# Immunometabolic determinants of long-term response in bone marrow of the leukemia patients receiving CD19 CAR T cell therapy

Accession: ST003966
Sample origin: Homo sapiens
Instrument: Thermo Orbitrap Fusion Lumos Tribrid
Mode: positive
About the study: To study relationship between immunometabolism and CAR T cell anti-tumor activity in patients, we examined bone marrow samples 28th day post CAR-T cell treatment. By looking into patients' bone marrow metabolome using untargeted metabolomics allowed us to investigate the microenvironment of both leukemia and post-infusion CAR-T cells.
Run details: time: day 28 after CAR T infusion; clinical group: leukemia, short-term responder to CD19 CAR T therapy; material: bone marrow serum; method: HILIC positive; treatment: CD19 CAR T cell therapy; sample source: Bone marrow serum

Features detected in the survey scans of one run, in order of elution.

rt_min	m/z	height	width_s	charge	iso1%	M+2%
8.18	118.0862	6.3e5	2	-	-	-
8.18	269.1246	3.0e5	3	-	-	-
8.18	291.1067	2.0e5	3	-	-	-
8.18	369.1121	1.8e5	4	-	-	-
8.19	74.0600	1.8e6	5	1	3	-
8.19	151.0478	1.8e6	3	1	7	-
8.19	407.1650	1.7e6	2	1	15	-
8.19	314.0701	9.5e5	4	1	12	-
8.19	455.1101	4.4e5	4	-	-	-
8.19	231.1453	4.2e5	3	-	-	-
8.19	130.0628	4.1e5	3	-	-	-
8.19	101.0710	2.8e5	4	-	-	-
8.19	442.1284	2.5e5	3	-	-	-
8.19	107.0604	2.3e5	3	-	-	-
8.19	420.1467	2.2e5	3	-	-	-
8.20	323.0705	5.3e5	3	-	-	-
8.20	464.1100	3.2e5	3	-	-	-
8.20	117.0658	1.8e5	10	-	-	-
8.20	433.1281	1.7e5	4	-	-	-
8.21	202.2166	2.3e5	54	-	-	-
8.22	182.1152	5.7e5	4	-	-	-
8.22	134.0809	3.1e5	3	-	-	-
8.22	101.0597	2.1e5	8	-	-	-
8.24	74.0964	1.2e6	7	-	-	-
8.24	134.0811	6.0e5	2	-	-	-
8.24	104.0706	4.0e5	5	-	-	-
8.24	506.1452	3.1e5	4	-	-	-
8.25	367.1499	4.3e5	3	-	-	-
8.25	423.0642	3.0e5	4	-	-	-
8.25	389.1320	1.8e5	3	-	-	-
8.26	90.0549	1.1e6	5	1	4	-
8.27	118.0862	7.8e5	5	-	-	-
8.30	120.0032	1.8e6	4	1	3	-
8.30	132.0767	1.4e6	3	-	-	-
8.30	118.0862	1.1e6	8	1	5	-
8.30	161.0240	6.4e5	2	-	-	-
8.30	190.1186	4.3e5	8	-	-	-
8.30	281.0484	2.5e5	3	-	-	-
8.30	142.0475	2.2e5	2	-	-	-
8.30	174.0874	2.0e5	8	-	-	-
8.31	76.0393	1.2e6	3	-	-	-
8.31	304.1756	7.0e5	3	1	14	-
8.31	295.1290	6.0e5	3	1	17	-
8.31	259.0926	5.7e5	3	1	20	-
8.31	266.1728	3.3e5	5	1	19	-
8.31	317.1108	2.8e5	3	-	-	-
8.31	202.0062	2.3e5	6	-	-	-
8.31	316.1756	2.0e5	4	-	-	-
8.31	156.0768	2.0e5	3	-	-	-
8.31	339.0926	1.9e5	3	-	-	-
8.31	220.1077	1.8e5	4	-	-	-
8.31	408.3086	1.8e5	13	1	29	-
8.31	332.0330	1.7e5	4	-	-	-
8.32	190.9927	1.7e6	4	1	6	-
8.32	212.9746	6.8e5	4	-	-	-
8.32	213.0846	4.7e5	9	-	-	-
8.32	87.0440	3.2e5	5	-	-	-
8.32	358.9962	2.7e5	2	-	-	-
8.32	380.9780	2.5e5	4	-	-	-
8.32	402.9601	2.2e5	3	-	-	-
8.32	299.0204	1.8e5	6	-	-	-
8.32	270.9334	1.7e5	4	-	-	-
8.33	173.0921	2.6e5	6	-	-	-
8.33	284.0094	2.3e5	7	-	-	-
8.33	235.0668	1.9e5	5	-	-	-
8.33	168.0995	1.8e5	3	-	-	-
8.34	126.1365	1.7e6	16	-	-	-
8.34	283.0836	3.4e5	3	-	-	-
8.34	244.0752	2.1e5	3	-	-	-
8.35	336.0667	5.1e5	4	-	-	-
8.35	118.1226	4.2e5	53	-	-	-
8.35	261.1018	2.0e5	3	-	-	-
8.36	314.0849	1.2e6	4	1	10	-
8.36	274.0922	9.9e5	4	1	10	-
8.36	124.0869	6.7e5	8	-	-	-
8.36	176.1282	5.9e5	4	-	-	-
8.36	139.1230	3.3e5	19	-	-	-
8.36	305.1086	2.2e5	3	-	-	-
8.37	74.0964	1.2e6	4	-	-	-
8.37	261.1446	1.1e6	3	-	-	-
8.37	283.1265	3.5e5	3	-	-	-
8.37	279.0934	3.1e5	10	1	22	-
8.38	228.1960	2.0e5	29	-	-	-
8.38	327.9911	1.9e5	5	-	-	-
8.39	532.2515	4.6e5	27	1	39	-
8.39	122.0812	3.8e5	13	-	-	-
8.39	149.0961	2.3e5	31	1	17	-
8.39	250.1779	2.1e5	26	-	-	-
8.39	345.0644	2.1e5	4	-	-	-
8.39	220.1333	1.8e5	65	-	-	-
8.39	352.0354	1.8e5	4	-	-	-
8.39	202.1802	1.8e5	29	-	-	-
8.39	158.1540	1.8e5	28	-	-	-
8.39	306.0092	1.7e5	5	-	-	-
8.40	473.1115	1.6e6	3	1	16	-
8.40	270.0325	1.3e6	4	1	9	-
8.40	74.0964	1.1e6	8	-	-	-
8.40	204.0866	1.1e6	3	1	9	-
8.40	429.1479	1.1e6	3	1	17	-
8.40	80.1310	1.1e6	4	-	-	-
